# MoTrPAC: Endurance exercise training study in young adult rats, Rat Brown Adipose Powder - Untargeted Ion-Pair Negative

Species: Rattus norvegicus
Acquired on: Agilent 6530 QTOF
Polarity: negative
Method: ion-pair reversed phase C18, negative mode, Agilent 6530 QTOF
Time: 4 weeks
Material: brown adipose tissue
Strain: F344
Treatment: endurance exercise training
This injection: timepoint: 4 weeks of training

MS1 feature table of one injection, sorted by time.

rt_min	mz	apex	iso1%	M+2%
9.32	225.926	3.4e3	-	-
9.32	720.101	3.3e3	-	-
9.32	783.095	3.0e3	-	-
9.32	219.978	2.6e3	-	-
9.32	143.992	2.5e3	-	-
9.32	141.017	2.5e3	-	-
9.32	805.078	2.2e3	-	-
9.34	689.048	4.9e3	33	-
9.34	322.045	2.2e3	-	-
9.34	655.109	2.2e3	-	-
9.36	1170.122	6.2e3	38	-
9.36	626.051	5.1e3	15	-
9.36	1179.193	4.6e3	45	21
9.36	665.990	4.5e3	22	-
9.36	798.062	4.5e3	48	-
9.36	1192.105	4.4e3	36	-
9.36	756.985	4.4e3	-	-
9.36	820.048	2.4e3	-	-
9.36	934.090	2.4e3	-	-
9.36	665.098	2.3e3	-	-
9.36	161.914	2.3e3	-	-
9.36	841.962	2.2e3	-	-
9.37	622.069	7.9e3	21	-
9.37	1175.065	5.7e3	37	-
9.37	650.029	3.7e3	-	-
9.37	1177.196	2.5e3	34	-
9.37	1197.048	2.1e3	-	-
9.39	839.091	2.9e3	27	-
9.41	706.000	4.2e3	-	-
9.41	133.014	3.8e3	-	-
9.41	289.018	3.8e3	-	-
9.41	644.031	2.9e3	30	19
9.41	1010.077	2.6e3	-	-
9.42	707.016	7.4e3	33	13
9.42	704.042	3.9e3	43	-
9.42	710.059	3.9e3	-	-
9.42	726.030	3.1e3	27	-
9.42	953.138	3.0e3	44	21
9.42	839.288	2.2e3	39	-
9.44	798.011	7.7e3	20	17
